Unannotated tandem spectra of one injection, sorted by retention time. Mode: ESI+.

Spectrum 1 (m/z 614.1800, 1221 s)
Peak m/z: 597.3951, 596.5301, 581.2018, 375.1248, 374.1930, 373.1117, 359.1019, 358.1201, 357.1212, 356.1208, 355.1234, 285.1820, 284.1248, 283.0578, 281.0450, 223.0435, 222.2274, 221.1263
Int.: 11, 3, 13, 4, 4, 6, 68, 49, 100, 26, 20, 2, 2, 5, 2, 4, 2, 2

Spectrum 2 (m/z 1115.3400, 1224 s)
Peak m/z: 1085.5909, 1076.0685, 1065.8679, 1055.4253, 1045.4077, 1030.2817, 994.9016, 823.5026, 791.4406, 785.7484, 783.1199, 765.5853, 745.2990, 711.6738, 709.6010, 485.0020
Int.: 10, 89, 26, 30, 71, 100, 14, 90, 20, 15, 49, 24, 47, 20, 27, 11

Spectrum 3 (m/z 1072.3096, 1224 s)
Peak m/z: 1057.0682, 1055.8575, 1038.7594, 1029.6008, 1016.6584, 988.2614, 985.5266, 900.7844, 800.2700, 785.3138, 723.6204, 662.9269, 577.2135, 531.2589, 430.2209, 415.4983, 359.2817, 267.0048
Int.: 25, 100, 28, 27, 72, 40, 23, 32, 25, 27, 19, 33, 24, 30, 42, 23, 17, 17

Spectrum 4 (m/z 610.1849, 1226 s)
Peak m/z: 489.0562, 418.9961, 415.0375, 400.9854, 355.0706, 344.9773, 326.9662, 299.0621, 285.0104, 281.0518, 266.9996, 239.0955, 225.0437, 221.0848, 149.0451, 147.0659
Int.: 2, 4, 9, 15, 100, 3, 3, 12, 21, 22, 12, 9, 2, 32, 15, 4

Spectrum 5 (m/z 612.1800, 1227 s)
Peak m/z: 417.0369, 402.9833, 400.9808, 357.0685, 356.0713, 355.0705, 301.0589, 299.0624, 287.0075, 286.0098, 285.0100, 283.0486, 281.0522, 266.9989, 223.0815, 222.0858, 221.0846, 149.0451
Int.: 11, 18, 7, 100, 33, 56, 9, 13, 15, 7, 19, 14, 15, 12, 17, 10, 34, 22

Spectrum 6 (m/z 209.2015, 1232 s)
Peak m/z: 194.0984, 191.1308, 182.2144, 181.1885, 177.1800, 167.0504, 163.1699, 152.1838, 151.1475, 148.9993, 139.1681, 133.1017, 121.1144, 113.1060, 111.1192
Int.: 2, 100, 65, 4, 4, 44, 13, 32, 11, 70, 23, 3, 5, 3, 2

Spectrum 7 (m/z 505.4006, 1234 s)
Peak m/z: 505.3946, 499.5747, 497.0070, 488.3492, 487.3492, 471.5066, 461.0565, 449.3953, 447.1338, 446.0424, 445.1466, 431.1809, 420.8586, 417.2842, 415.0097, 405.3048, 371.0213, 261.1081
Int.: 100, 4, 89, 16, 32, 4, 4, 4, 17, 4, 17, 6, 11, 8, 3, 4, 3, 4

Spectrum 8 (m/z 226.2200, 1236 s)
Peak m/z: 224.0543, 209.1852, 208.2330, 198.2194, 195.8867, 193.1934, 184.1264, 180.2267, 168.1295, 167.1402, 166.1188, 155.1960, 141.1335, 140.1687, 128.1472, 127.1008, 126.1414, 58.0406
Int.: 2, 10, 49, 7, 2, 5, 6, 5, 14, 88, 100, 9, 82, 7, 3, 4, 4, 4

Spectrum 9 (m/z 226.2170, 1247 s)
Peak m/z: 209.1918, 208.1037, 198.1790, 194.1998, 193.1161, 184.1945, 182.1761, 180.1817, 169.1916, 168.1800, 167.2003, 166.1023, 155.1566, 140.9898, 126.1480, 123.1199, 100.1069, 86.1134
Int.: 11, 50, 2, 3, 2, 8, 4, 9, 9, 12, 80, 70, 8, 46, 4, 14, 93, 100

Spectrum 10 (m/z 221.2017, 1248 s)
Peak m/z: 204.0759, 203.0966, 193.1209, 179.0600, 177.1823, 174.9709, 164.8862, 162.0325, 161.0757, 151.1650, 150.1703, 147.1089, 137.0869, 136.1579, 135.0324, 133.1256, 125.1548, 111.0920
Int.: 36, 100, 18, 12, 6, 20, 30, 14, 21, 2, 3, 8, 3, 4, 5, 2, 16, 5

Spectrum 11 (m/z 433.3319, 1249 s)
Peak m/z: 416.2474, 415.2197, 387.0229, 375.1463, 373.2122, 345.1496, 322.9352, 320.8178, 307.2719, 303.1774, 293.2157, 289.1375, 275.1273, 274.0900, 149.0519, 141.1284, 99.0861, 85.0868
Int.: 23, 27, 3, 6, 10, 6, 11, 13, 20, 3, 21, 100, 97, 7, 17, 88, 17, 43

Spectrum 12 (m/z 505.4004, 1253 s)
Peak m/z: 501.0415, 497.4933, 496.8559, 488.3075, 487.3959, 448.3772, 447.2221, 446.2413, 445.2206, 428.4962, 420.9439, 417.4489, 403.3079, 385.0518, 363.1003, 333.9785, 285.2231, 123.0900
Int.: 8, 53, 100, 25, 70, 9, 26, 9, 40, 9, 6, 10, 8, 7, 6, 7, 7, 6

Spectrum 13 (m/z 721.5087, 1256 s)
Peak m/z: 704.4783, 703.4058, 686.7534, 677.4911, 675.7204, 664.2942, 663.2450, 661.5591, 636.3322, 605.3118, 591.3684, 573.4059, 571.0885, 533.7537, 521.4683, 405.2472, 393.0099, 387.1526
Int.: 45, 99, 18, 20, 20, 17, 73, 100, 78, 18, 18, 20, 22, 27, 22, 17, 16, 16

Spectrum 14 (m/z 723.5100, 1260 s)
Peak m/z: 714.2346, 706.4929, 705.4387, 678.5280, 665.1901, 664.5087, 663.4334, 638.2412, 635.3680, 608.3447, 595.1719, 593.4179, 591.2827, 579.2308, 573.3491, 555.0291, 309.2665, 265.2559
Int.: 4, 68, 100, 2, 12, 65, 47, 4, 4, 3, 3, 8, 4, 3, 3, 2, 6, 3

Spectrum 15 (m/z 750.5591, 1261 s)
Peak m/z: 742.3452, 733.5847, 732.5973, 731.7719, 721.2542, 715.8489, 715.1548, 706.9832, 692.5867, 690.9075, 690.1663, 666.1690, 665.0482, 663.5428, 662.7453, 660.7917, 635.3006, 603.4768
Int.: 30, 65, 100, 26, 21, 19, 32, 23, 37, 18, 65, 37, 81, 99, 24, 18, 17, 17

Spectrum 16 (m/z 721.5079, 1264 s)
Peak m/z: 713.3907, 704.7195, 703.7563, 695.3630, 677.0676, 663.5827, 661.4158, 639.2521, 636.2239, 633.6099, 603.5280, 577.4436, 575.5844, 574.7805, 571.1511, 525.2592, 521.1237, 283.3315
Int.: 26, 27, 100, 35, 39, 89, 27, 31, 59, 35, 23, 41, 57, 25, 23, 24, 25, 35

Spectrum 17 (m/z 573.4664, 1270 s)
Peak m/z: 554.3492, 544.7761, 486.2558, 383.1993, 373.2875, 359.8363, 357.1482, 353.3516, 350.3107, 340.7878, 274.9535, 251.7951, 240.7236, 205.1139
Int.: 74, 50, 48, 56, 54, 50, 100, 60, 92, 53, 62, 48, 44, 42

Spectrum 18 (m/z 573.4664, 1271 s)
Peak m/z: 564.4827, 556.4816, 555.4125, 554.2540, 537.2800, 529.3005, 515.2315, 513.2776, 499.3376, 497.3519, 489.2073, 488.2708, 485.2442, 443.3333, 441.3293, 433.0904, 385.0992, 311.2270
Int.: 38, 74, 100, 18, 16, 26, 48, 44, 18, 16, 16, 32, 31, 35, 19, 21, 27, 16

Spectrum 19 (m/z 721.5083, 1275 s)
Peak m/z: 712.1935, 705.3657, 704.4694, 703.4717, 677.3889, 675.6429, 663.3924, 661.3771, 647.3773, 636.1165, 633.5759, 591.4453, 541.5109, 533.3682, 531.2555, 527.6307, 361.2666, 283.2731
Int.: 15, 14, 52, 100, 21, 14, 40, 61, 16, 43, 14, 19, 10, 11, 16, 12, 10, 20

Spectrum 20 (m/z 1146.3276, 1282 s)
Peak m/z: 1139.0623, 1112.2382, 1110.5963, 1109.5457, 1095.7616, 1015.6833, 816.3476, 742.1931, 577.5269, 503.3566, 429.9602, 429.2114, 371.3701, 356.1578, 355.0901, 341.1678, 299.0333, 281.0704
Int.: 12, 100, 7, 3, 7, 4, 7, 3, 6, 3, 11, 25, 11, 8, 12, 6, 3, 11

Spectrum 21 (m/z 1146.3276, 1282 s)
Peak m/z: 1111.4355, 1110.7241, 1109.6064, 1103.8679, 1095.2975, 991.0499, 889.3885, 825.8162, 519.2440, 503.1409, 446.2072, 445.2272, 429.1760, 371.1795, 355.1067, 340.9607, 325.1622, 281.1002
Int.: 100, 39, 10, 7, 7, 3, 8, 5, 6, 28, 3, 18, 33, 11, 29, 5, 6, 6

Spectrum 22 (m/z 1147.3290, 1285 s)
Peak m/z: 1131.7164, 1114.3212, 1113.2827, 1086.2202, 1071.9690, 1060.6047, 990.2202, 743.1200, 578.0962, 518.9344, 504.8723, 446.2738, 431.3096, 429.9038, 429.0857, 357.1158, 356.0105, 267.8433
Int.: 4, 100, 32, 6, 5, 7, 4, 6, 11, 8, 6, 4, 6, 13, 8, 5, 6, 7

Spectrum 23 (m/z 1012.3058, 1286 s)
Peak m/z: 715.8762, 429.0876, 415.0352, 359.0294, 355.0705, 344.9776, 341.0187, 324.9843, 299.0618, 285.0100, 281.0517, 266.9998, 237.0799, 225.0436, 223.0642, 221.0846, 149.0454, 147.0655
Int.: 5, 11, 7, 42, 100, 6, 58, 4, 28, 42, 51, 26, 82, 16, 12, 9, 25, 8

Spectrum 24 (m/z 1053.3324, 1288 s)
Peak m/z: 1036.9606, 1035.8688, 1035.0138, 1017.4371, 1015.3643, 1009.8452, 996.1613, 995.1492, 993.8917, 993.0189, 968.9386, 968.2461, 965.1110, 891.0817, 797.6924, 708.3869, 311.3690, 223.1708
Int.: 39, 100, 18, 30, 39, 17, 26, 49, 15, 21, 14, 26, 50, 17, 16, 14, 48, 16

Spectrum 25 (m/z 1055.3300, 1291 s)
Peak m/z: 1050.6593, 1037.6653, 1028.8264, 1025.8448, 1014.5437, 1013.0435, 1011.5496, 997.2321, 973.3883, 970.4208, 965.1531, 895.5107, 893.0668, 891.9850, 803.5775, 741.1677, 441.2537, 381.3449
Int.: 16, 32, 19, 15, 16, 55, 39, 100, 21, 46, 41, 18, 36, 42, 16, 29, 15, 23

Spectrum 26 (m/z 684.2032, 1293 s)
Peak m/z: 475.0042, 429.0897, 418.9958, 400.9854, 359.0294, 355.0707, 341.0186, 299.0622, 285.0104, 281.0518, 266.9996, 239.0956, 225.0434, 223.0643, 221.0848, 207.0328, 149.0452, 147.0660
Int.: 7, 37, 4, 17, 65, 63, 100, 12, 16, 18, 8, 12, 25, 6, 43, 9, 26, 8

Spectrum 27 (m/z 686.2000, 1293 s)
Peak m/z: 431.0875, 429.0897, 361.0269, 360.0296, 359.0292, 357.0684, 356.0713, 355.0705, 343.0161, 342.0190, 341.0184, 285.0101, 281.0519, 225.0435, 223.0801, 222.0849, 221.0847, 149.0451
Int.: 48, 22, 65, 35, 59, 62, 35, 58, 100, 55, 91, 22, 23, 38, 21, 19, 66, 52

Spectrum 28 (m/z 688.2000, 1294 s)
Peak m/z: 431.0875, 363.0248, 362.0272, 361.0271, 360.0298, 359.0352, 358.0695, 357.0686, 355.0710, 345.0143, 344.0165, 343.0163, 342.0192, 341.0183, 225.0439, 223.0810, 221.0849, 149.0452
Int.: 34, 24, 29, 66, 28, 26, 27, 59, 23, 32, 39, 100, 47, 35, 23, 32, 46, 41

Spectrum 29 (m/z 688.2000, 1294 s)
Peak m/z: 671.3277, 447.2049, 433.0831, 432.1144, 431.1091, 430.1422, 429.1177, 359.0379, 358.1099, 357.0969, 356.2051, 355.1734, 345.0431, 344.0529, 343.0338, 342.0347, 341.1025, 221.1233
Int.: 5, 3, 82, 62, 100, 27, 14, 11, 8, 21, 8, 7, 5, 6, 12, 5, 5, 3

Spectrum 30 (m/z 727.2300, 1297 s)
Peak m/z: 718.2202, 710.5779, 709.5391, 708.6300, 698.4792, 691.4693, 683.5925, 669.5540, 667.2639, 651.5406, 643.1970, 597.3566, 577.1638, 555.2234, 401.2424, 397.2443, 379.2729, 211.1002
Int.: 18, 100, 70, 16, 21, 10, 11, 25, 19, 15, 15, 20, 18, 11, 9, 9, 11, 9

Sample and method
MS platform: LTQ Velos ETD
Run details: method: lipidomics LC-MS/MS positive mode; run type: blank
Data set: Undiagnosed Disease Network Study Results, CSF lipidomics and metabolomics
